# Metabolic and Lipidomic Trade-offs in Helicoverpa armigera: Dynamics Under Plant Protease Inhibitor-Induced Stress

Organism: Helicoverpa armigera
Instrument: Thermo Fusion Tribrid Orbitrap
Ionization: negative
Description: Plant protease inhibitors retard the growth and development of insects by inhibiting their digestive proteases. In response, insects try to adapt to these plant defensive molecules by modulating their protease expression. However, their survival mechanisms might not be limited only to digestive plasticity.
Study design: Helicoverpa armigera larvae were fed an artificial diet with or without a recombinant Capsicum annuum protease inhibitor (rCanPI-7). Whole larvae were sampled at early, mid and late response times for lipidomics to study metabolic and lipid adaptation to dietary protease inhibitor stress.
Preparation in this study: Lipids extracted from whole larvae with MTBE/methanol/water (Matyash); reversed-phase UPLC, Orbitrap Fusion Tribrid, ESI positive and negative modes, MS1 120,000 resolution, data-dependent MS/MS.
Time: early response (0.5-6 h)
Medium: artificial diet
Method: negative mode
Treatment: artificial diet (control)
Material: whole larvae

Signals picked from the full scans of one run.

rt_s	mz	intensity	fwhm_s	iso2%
55	565.1443	1.6e4	9	-
55	338.1972	1.5e4	48	-
55	939.4969	1.4e4	9	-
55	590.2468	1.4e4	13	-
55	297.1710	1.4e4	20	-
55	284.1868	1.2e4	21	-
55	367.2244	1.1e4	9	-
55	561.2374	1.0e4	11	-
55	435.2157	1.0e4	18	-
55	633.1310	9.8e3	13	-
57	506.2851	4.9e4	13	-
57	312.0814	4.3e4	18	-
57	331.1129	4.2e4	21	-
57	681.4568	3.9e4	13	-
57	395.2203	3.7e4	13	-
57	355.2125	3.6e4	20	-
57	441.2610	2.8e4	13	53
57	311.1867	2.4e4	13	-
57	429.1587	2.3e4	13	-
57	276.9367	2.3e4	9	-
57	387.1920	2.2e4	14	-
57	489.2166	1.9e4	9	-
57	427.2336	1.7e4	20	-
57	473.2394	1.7e4	22	-
57	630.3613	1.5e4	9	-
57	363.1947	1.4e4	11	-
57	385.2234	1.4e4	27	-
57	462.2710	1.4e4	9	-
57	411.2865	1.3e4	9	-
57	683.4737	1.1e4	7	-
57	393.1898	1.1e4	21	-
57	373.9983	1.0e4	14	-
57	323.1483	9.1e3	13	-
59	457.2443	8.4e4	11	-
59	375.1941	8.1e4	13	-
59	400.2704	7.6e4	14	-
59	465.2082	4.9e4	16	-
59	449.2310	4.5e4	14	-
59	395.2550	3.8e4	13	-
59	407.2203	3.7e4	11	-
